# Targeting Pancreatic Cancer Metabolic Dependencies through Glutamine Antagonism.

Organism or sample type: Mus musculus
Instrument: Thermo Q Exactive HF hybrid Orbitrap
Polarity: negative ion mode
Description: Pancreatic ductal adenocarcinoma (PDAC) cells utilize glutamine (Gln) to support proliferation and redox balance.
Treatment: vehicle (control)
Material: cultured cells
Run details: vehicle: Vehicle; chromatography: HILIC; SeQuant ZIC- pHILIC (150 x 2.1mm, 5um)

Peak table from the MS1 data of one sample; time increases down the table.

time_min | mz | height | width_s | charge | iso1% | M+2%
28.29 | 121.9749 | 2.5e4 | 10 | - | - | -
28.36 | 114.9351 | 1.2e5 | 18 | - | - | -
28.38 | 172.9992 | 3.6e4 | 7 | - | - | -
28.38 | 166.0930 | 2.7e4 | 7 | - | - | -
28.40 | 178.9333 | 3.2e4 | 55 | - | - | -
28.42 | 121.9759 | 2.6e4 | 5 | - | - | -
28.45 | 155.9460 | 3.6e4 | 58 | - | - | -
28.47 | 172.9979 | 4.1e4 | 18 | - | - | -
28.47 | 166.0918 | 3.1e4 | 23 | - | - | -
28.49 | 168.0494 | 2.9e4 | 63 | - | - | -
28.51 | 121.0283 | 3.7e4 | 77 | - | - | -
28.51 | 121.9769 | 2.8e4 | 7 | - | - | -
28.54 | 94.9627 | 1.1e5 | 23 | - | - | -
28.63 | 114.9351 | 1.1e5 | 14 | - | - | -
28.63 | 168.0494 | 2.8e4 | 31 | - | - | -
28.65 | 155.9459 | 3.2e4 | 18 | - | - | -
28.67 | 91.0051 | 5.5e4 | 15 | - | - | -
28.67 | 172.9155 | 4.2e4 | 19 | - | - | -
28.67 | 166.0142 | 3.2e4 | 20 | - | - | -
28.67 | 127.9825 | 2.8e4 | 19 | - | - | -
28.70 | 178.9332 | 2.4e4 | 42 | - | - | -
28.72 | 121.9742 | 2.8e4 | 5 | - | - | -
28.74 | 114.9351 | 1.0e5 | 15 | - | - | -
28.76 | 165.0186 | 5.3e4 | 85 | - | - | -
28.79 | 94.9962 | 1.1e5 | 33 | - | - | -
28.79 | 191.0189 | 3.0e4 | 140 | - | - | -
28.81 | 93.0177 | 5.3e4 | 163 | - | - | -
28.81 | 91.0370 | 4.8e4 | 15 | - | - | -
28.83 | 125.8988 | 7.4e4 | 22 | - | - | -
28.85 | 167.0569 | 4.0e4 | 44 | - | - | -
28.90 | 116.9334 | 3.2e4 | 15 | - | - | -
28.94 | 154.9590 | 3.2e4 | 11 | - | - | -
28.97 | 94.9629 | 1.0e5 | 7 | - | - | -
28.97 | 91.0055 | 5.2e4 | 19 | - | - | -
28.97 | 155.9460 | 3.2e4 | 51 | - | - | -
28.97 | 166.0154 | 3.2e4 | 23 | - | - | -
28.97 | 127.9832 | 2.6e4 | 23 | - | - | -
28.99 | 94.9968 | 5.4e4 | 11 | - | - | -
29.01 | 114.9350 | 9.3e4 | 8 | - | - | -
29.01 | 172.9695 | 4.2e4 | 15 | - | - | -
29.01 | 168.0493 | 3.0e4 | 47 | - | - | -
29.04 | 78.9579 | 1.0e5 | 89 | - | - | -
29.15 | 94.9625 | 9.9e4 | 7 | - | - | -
29.20 | 121.9736 | 2.9e4 | 11 | - | - | -
29.29 | 121.9707 | 2.6e4 | 5 | - | - | -
29.33 | 94.9623 | 5.3e4 | 8 | - | - | -
29.35 | 94.9963 | 1.1e5 | 40 | - | - | -
29.35 | 91.0366 | 5.2e4 | 6 | - | - | -
29.35 | 172.9986 | 4.0e4 | 30 | - | - | -
29.35 | 166.0925 | 3.2e4 | 30 | - | - | -
29.35 | 76.9811 | 2.8e4 | 6 | - | - | -
29.38 | 125.8988 | 6.5e4 | 23 | - | - | -
29.43 | 91.0371 | 3.9e4 | 7 | - | - | -
29.43 | 172.9991 | 3.3e4 | 8 | - | - | -
29.43 | 166.0929 | 2.9e4 | 4 | - | - | -
29.45 | 178.9330 | 2.7e4 | 10 | - | - | -
29.47 | 121.9696 | 2.8e4 | 8 | - | - | -
29.52 | 94.9626 | 8.7e4 | 10 | - | - | -
29.54 | 167.0572 | 2.8e4 | 7 | - | - | -
29.56 | 114.9351 | 9.2e4 | 15 | - | - | -
29.58 | 154.9585 | 4.3e4 | 66 | - | - | -
29.63 | 167.0569 | 3.3e4 | 14 | - | - | -
29.68 | 157.1225 | 2.5e4 | 33 | - | - | -
29.70 | 94.9963 | 1.0e5 | 23 | - | - | -
29.70 | 172.9979 | 3.3e4 | 24 | - | - | -
29.70 | 178.9333 | 2.5e4 | 16 | - | - | -
29.74 | 155.9460 | 2.5e4 | 15 | - | - | -
29.86 | 91.0052 | 5.5e4 | 15 | - | - | -
